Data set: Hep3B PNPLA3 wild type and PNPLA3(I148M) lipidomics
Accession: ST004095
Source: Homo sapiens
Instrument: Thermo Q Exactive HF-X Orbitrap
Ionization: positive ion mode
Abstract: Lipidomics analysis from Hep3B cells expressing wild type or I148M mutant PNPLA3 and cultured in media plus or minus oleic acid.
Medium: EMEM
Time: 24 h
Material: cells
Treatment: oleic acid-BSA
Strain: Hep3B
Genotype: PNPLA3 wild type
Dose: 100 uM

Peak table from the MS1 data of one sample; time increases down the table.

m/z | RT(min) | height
1422.0530 | 11.14 | 2.5e6
1539.1158 | 11.14 | 2.2e6
760.6162 | 11.14 | 1.6e6
577.5192 | 11.15 | 7.3e6
717.5885 | 11.15 | 3.8e6
549.4872 | 11.17 | 3.4e6
732.6966 | 11.17 | 2.2e6
732.4325 | 11.17 | 2.2e6
1552.1140 | 11.17 | 1.1e6
830.5672 | 11.18 | 5.3e6
706.5018 | 11.18 | 1.3e6
1449.0714 | 11.20 | 1.9e6
736.5111 | 11.21 | 5.2e6
1590.1480 | 11.21 | 4.5e6
1569.0879 | 11.21 | 2.4e6
862.5581 | 11.23 | 5.9e6
1595.1087 | 11.23 | 5.1e6
732.9196 | 11.23 | 1.8e6
820.5849 | 11.24 | 3.1e6
1594.1043 | 11.24 | 2.8e6
1448.0675 | 11.24 | 1.9e6
858.5256 | 11.24 | 1.6e6
1621.1219 | 11.26 | 3.5e6
1616.1611 | 11.26 | 3.4e6
1671.1426 | 11.26 | 2.7e6
1519.1390 | 11.26 | 2.1e6
816.5508 | 11.26 | 1.7e6
758.9506 | 11.26 | 1.6e6
1644.1194 | 11.26 | 1.5e6
651.5344 | 11.27 | 5.1e6
1576.0552 | 11.27 | 2.4e6
885.5456 | 11.27 | 2.1e6
1450.0767 | 11.27 | 1.3e6
758.5040 | 11.29 | 5.6e6
1603.0767 | 11.29 | 4.0e6
842.5690 | 11.29 | 3.3e6
808.5127 | 11.29 | 2.9e6
506.4930 | 11.29 | 2.3e6
1570.0926 | 11.29 | 1.7e6
524.5029 | 11.29 | 1.6e6
302.7929 | 11.29 | 1.4e6
202.1424 | 11.29 | 1.3e6
575.5027 | 11.30 | 5.5e6
1548.0999 | 11.30 | 5.5e6
1480.0355 | 11.30 | 5.4e6
1472.0684 | 11.30 | 4.9e6
214.4191 | 11.30 | 3.9e6
764.7079 | 11.30 | 3.8e6
752.5005 | 11.30 | 3.5e6
1629.0883 | 11.30 | 2.3e6
765.7253 | 11.30 | 2.1e6
815.3429 | 11.30 | 1.8e6
801.9083 | 11.30 | 1.7e6
202.1472 | 11.32 | 1.3e6
1574.1154 | 11.33 | 4.2e6
1456.0365 | 11.33 | 2.5e6
1602.0714 | 11.33 | 2.0e6
1528.0562 | 11.34 | 2.4e6
758.1739 | 11.34 | 1.6e6
1593.1644 | 11.34 | 1.3e6
570.4561 | 11.34 | 9.1e5
788.5167 | 11.36 | 2.5e6
753.4918 | 11.36 | 1.7e6
1536.0842 | 11.36 | 1.6e6
551.5032 | 11.36 | 1.5e6
858.5983 | 11.36 | 1.0e6
1724.1051 | 11.36 | 9.0e5
930.6055 | 11.37 | 6.6e6
1627.0785 | 11.37 | 2.6e6
1650.0896 | 11.37 | 2.3e6
1619.1089 | 11.37 | 1.7e6
1645.1235 | 11.39 | 4.2e6
1775.1276 | 11.39 | 1.6e6
1791.1476 | 11.40 | 7.0e6
772.7757 | 11.40 | 2.4e6
341.3046 | 11.40 | 1.8e6
836.6060 | 11.42 | 5.9e6
909.5453 | 11.42 | 4.2e6
778.5368 | 11.42 | 3.3e6
339.2889 | 11.42 | 1.4e6
1526.1058 | 11.43 | 7.3e6
583.3240 | 11.43 | 1.3e6
678.5419 | 11.43 | 8.8e5
760.3749 | 11.45 | 2.2e6
802.6053 | 11.45 | 1.7e6
1672.1464 | 11.45 | 1.1e6
1555.0722 | 11.46 | 3.4e6
214.4219 | 11.46 | 2.3e6
1675.0925 | 11.46 | 1.8e6
758.4425 | 11.46 | 1.6e6
850.5585 | 11.47 | 4.7e6
1483.0544 | 11.47 | 3.0e6
913.5788 | 11.47 | 2.5e6
758.6729 | 11.47 | 2.2e6
1679.1099 | 11.47 | 1.9e6
1515.0600 | 11.47 | 1.4e6
730.5944 | 11.47 | 1.1e6
1550.1153 | 11.49 | 6.6e6
1543.1507 | 11.49 | 5.8e6
1558.0847 | 11.49 | 4.0e6
